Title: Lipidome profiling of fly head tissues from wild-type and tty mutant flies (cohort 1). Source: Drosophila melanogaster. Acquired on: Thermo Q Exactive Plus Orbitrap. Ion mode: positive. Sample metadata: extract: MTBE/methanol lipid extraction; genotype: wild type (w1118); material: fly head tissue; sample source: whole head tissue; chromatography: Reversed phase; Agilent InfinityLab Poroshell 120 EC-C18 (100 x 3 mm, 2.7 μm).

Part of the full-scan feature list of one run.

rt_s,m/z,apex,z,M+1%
1055,1130.073,7.6e4,-,-
1055,664.697,7.4e4,-,-
1055,315.305,5.8e4,-,-
1055,974.948,5.8e4,-,-
1056,619.603,6.7e4,1,60
1057,948.932,1.2e5,-,-
1057,952.839,7.1e4,-,-
1057,960.931,7.0e4,1,63
1057,825.774,5.1e4,-,-
1058,363.228,6.8e4,-,-
1058,591.571,6.8e4,1,43
1058,675.606,5.6e4,-,-
1059,895.809,2.0e5,1,60
1059,972.896,1.9e5,1,73
1059,918.885,9.9e4,1,69
1059,860.953,7.7e4,-,-
1059,726.704,5.6e4,-,-
1059,666.618,1.2e5,-,-
1059,434.883,9.9e4,-,-
1060,702.624,4.1e5,-,-
1060,724.697,2.8e5,-,-
1060,432.886,2.1e5,-,-
1060,370.202,1.8e5,-,-
1060,679.639,4.9e4,-,-
1061,448.349,6.8e4,-,-
1061,861.956,5.1e4,-,-
1061,916.870,2.0e5,1,63
1061,725.700,1.6e5,-,-
1062,908.865,2.7e5,-,-
1062,878.852,1.3e5,1,70
1063,703.627,1.2e5,-,-
1063,678.713,7.5e4,-,-
1063,353.175,5.4e4,-,-
1064,909.868,1.6e5,1,42
1064,940.839,8.0e4,-,-
1064,447.915,7.6e4,-,-
1066,962.903,2.2e5,-,-
1066,939.836,1.1e5,-,-
1066,684.666,2.4e5,-,-
1067,339.345,1.7e5,-,-
1067,690.625,6.7e4,-,-
1067,385.383,3.1e5,1,36
1068,369.344,1.1e5,-,-
1068,685.669,1.2e5,1,29
1068,722.682,1.1e5,1,45
1068,667.639,9.0e4,-,-
1069,689.622,1.3e5,-,-
1069,965.851,1.2e5,1,77
1069,991.867,8.4e4,1,83
1069,904.869,6.7e4,-,-
1070,407.284,9.2e4,-,-
1070,434.312,2.9e5,-,-
1070,430.889,2.8e5,-,-
1070,1012.928,2.0e5,1,68
1071,381.343,6.9e4,-,-
1071,714.625,6.0e4,-,-
1073,713.622,9.8e4,-,-
1073,923.884,6.0e4,-,-
1073,796.737,5.8e4,-,-
1074,691.640,8.3e4,1,55
1075,698.682,2.2e5,1,56
1076,681.655,8.3e4,-,-
1076,399.399,3.1e5,1,31
1076,948.896,2.1e5,1,64
1076,703.637,1.4e5,-,-
1077,331.284,8.1e4,-,-
1078,704.640,6.9e4,1,23
1080,898.829,1.5e5,-,-
1081,962.948,5.9e4,1,76
1082,897.825,2.6e5,-,-
1082,548.504,1.2e5,-,-
1082,1194.113,1.0e5,-,-
1082,715.637,9.9e4,1,54
1082,593.587,8.3e4,1,47
1082,899.832,5.4e4,-,-
1082,974.912,1.9e5,1,73
1082,1000.928,9.8e4,-,-
1082,921.904,6.2e4,1,33
1083,796.739,4.9e4,-,-
1083,923.841,1.2e5,1,70
1083,1193.110,1.2e5,-,-
1083,719.671,7.0e4,1,55
1084,1001.931,6.7e4,-,-
1085,919.889,4.2e5,1,38
1085,736.697,1.6e5,1,54
1085,741.653,6.0e4,1,61
1086,360.181,2.2e5,-,-
1089,748.697,1.0e5,1,59
1089,937.900,6.6e4,1,40
1090,903.000,5.4e4,1,70
1092,936.896,9.7e4,-,-
1092,1197.132,4.9e5,1,29
1092,906.885,6.9e4,-,-
1093,989.931,2.3e5,-,-
1093,962.912,3.4e5,1,68
1093,1019.899,5.2e4,-,-
1094,967.867,5.0e4,1,70
1095,988.928,3.1e5,-,-
1095,990.934,8.5e4,-,-
1095,1014.943,2.9e5,1,73
